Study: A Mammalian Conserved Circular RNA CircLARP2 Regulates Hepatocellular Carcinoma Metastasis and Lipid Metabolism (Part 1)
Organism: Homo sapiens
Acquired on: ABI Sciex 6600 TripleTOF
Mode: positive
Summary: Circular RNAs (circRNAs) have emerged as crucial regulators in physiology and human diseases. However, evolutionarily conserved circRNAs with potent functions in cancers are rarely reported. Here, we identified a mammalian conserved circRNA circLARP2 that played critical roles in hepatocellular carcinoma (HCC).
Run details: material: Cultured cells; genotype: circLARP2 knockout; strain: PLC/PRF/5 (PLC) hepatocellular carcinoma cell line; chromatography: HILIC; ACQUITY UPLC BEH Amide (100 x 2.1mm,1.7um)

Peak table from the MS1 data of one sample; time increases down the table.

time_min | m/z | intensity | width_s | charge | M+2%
2.86 | 812.678 | 2.6e3 | 10 | - | -
2.87 | 262.102 | 1.4e4 | 9 | - | -
2.87 | 112.049 | 7.6e3 | 7 | - | -
2.87 | 811.663 | 6.0e3 | 7 | 1 | -
2.87 | 311.116 | 5.1e3 | 3 | - | -
2.87 | 464.280 | 2.8e3 | 4 | - | -
2.87 | 786.645 | 2.1e3 | 3 | 1 | -
2.87 | 707.595 | 2.1e3 | 8 | - | -
2.88 | 398.143 | 1.9e4 | 8 | - | -
2.88 | 267.275 | 1.8e4 | 4 | - | -
2.88 | 371.077 | 4.9e3 | 10 | - | -
2.88 | 373.073 | 3.6e3 | 9 | - | -
2.89 | 312.107 | 8.3e3 | 4 | - | -
2.89 | 113.034 | 7.0e3 | 3 | - | -
2.89 | 813.676 | 3.7e3 | 8 | 1 | -
2.89 | 231.042 | 3.6e3 | 14 | - | -
2.89 | 544.182 | 2.9e3 | 3 | - | -
2.89 | 785.644 | 2.3e3 | 5 | - | -
2.89 | 192.102 | 2.2e3 | 9 | - | -
2.90 | 370.294 | 1.5e4 | 4 | 1 | -
2.90 | 434.337 | 1.1e4 | 4 | 1 | -
2.90 | 263.093 | 6.9e3 | 14 | - | -
2.90 | 731.599 | 6.4e3 | 5 | 1 | -
2.90 | 436.351 | 5.9e3 | 4 | - | -
2.90 | 717.585 | 5.4e3 | 4 | - | -
2.90 | 390.084 | 5.0e3 | 10 | - | -
2.90 | 298.097 | 3.6e3 | 18 | - | -
2.90 | 388.229 | 3.4e3 | 6 | - | -
2.90 | 732.548 | 3.0e3 | 8 | - | -
2.90 | 238.105 | 2.9e3 | 10 | - | -
2.90 | 454.136 | 2.4e3 | 9 | 1 | -
2.90 | 266.086 | 2.2e3 | 31 | - | -
2.90 | 307.109 | 2.1e3 | 8 | - | -
2.91 | 372.077 | 1.8e4 | 12 | - | -
2.91 | 729.586 | 1.6e4 | 6 | 1 | -
2.91 | 301.153 | 6.1e3 | 4 | - | -
2.91 | 110.071 | 5.0e3 | 4 | - | -
2.91 | 339.292 | 4.4e3 | 6 | - | -
2.91 | 289.137 | 2.1e3 | 4 | - | -
2.92 | 715.057 | 4.6e3 | 5 | 2 | -
